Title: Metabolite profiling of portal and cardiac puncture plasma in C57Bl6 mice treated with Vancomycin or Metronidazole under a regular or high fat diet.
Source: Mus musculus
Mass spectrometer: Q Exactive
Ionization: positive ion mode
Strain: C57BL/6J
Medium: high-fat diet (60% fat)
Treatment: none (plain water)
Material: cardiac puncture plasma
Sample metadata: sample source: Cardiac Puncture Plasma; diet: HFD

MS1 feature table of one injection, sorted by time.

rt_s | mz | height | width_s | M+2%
327 | 183.112 | 5.4e5 | 4 | -
327 | 640.582 | 2.4e5 | 3 | 8
327 | 617.931 | 1.9e5 | 5 | -
327 | 201.983 | 1.7e6 | 5 | 10
327 | 260.051 | 2.7e5 | 5 | -
328 | 219.009 | 1.7e5 | 5 | -
328 | 205.067 | 1.6e6 | 5 | -
328 | 155.053 | 6.7e5 | 3 | -
328 | 248.062 | 6.4e5 | 3 | -
328 | 465.166 | 2.7e5 | 3 | -
328 | 708.141 | 1.3e6 | 4 | 16
328 | 451.154 | 2.6e5 | 3 | -
329 | 80.020 | 6.1e5 | 2 | -
329 | 312.128 | 3.4e5 | 3 | -
329 | 226.109 | 2.6e5 | 5 | -
329 | 612.551 | 2.1e5 | 3 | -
329 | 222.096 | 7.6e5 | 13 | -
329 | 181.052 | 6.6e5 | 6 | -
330 | 774.536 | 1.5e6 | 3 | -
330 | 140.106 | 2.4e5 | 14 | -
330 | 226.081 | 1.7e6 | 4 | -
330 | 204.085 | 1.1e6 | 13 | -
330 | 584.521 | 2.3e5 | 3 | -
330 | 86.282 | 1.8e5 | 3 | -
331 | 112.050 | 3.0e5 | 4 | -
331 | 697.483 | 1.8e5 | 7 | -
331 | 290.083 | 2.5e5 | 5 | -
331 | 772.520 | 1.9e5 | 3 | -
331 | 762.535 | 2.0e5 | 3 | -
331 | 668.463 | 2.4e5 | 5 | -
332 | 327.199 | 3.0e5 | 6 | -
332 | 83.168 | 1.8e5 | 2 | -
333 | 136.061 | 6.6e5 | 1 | -
333 | 344.225 | 2.3e6 | 6 | 3
333 | 792.546 | 1.7e6 | 3 | 20
333 | 790.531 | 1.4e6 | 3 | -
333 | 140.999 | 3.9e5 | 48 | -
333 | 549.413 | 2.7e5 | 4 | -
333 | 724.521 | 2.5e6 | 3 | -
333 | 215.092 | 1.7e6 | 78 | -
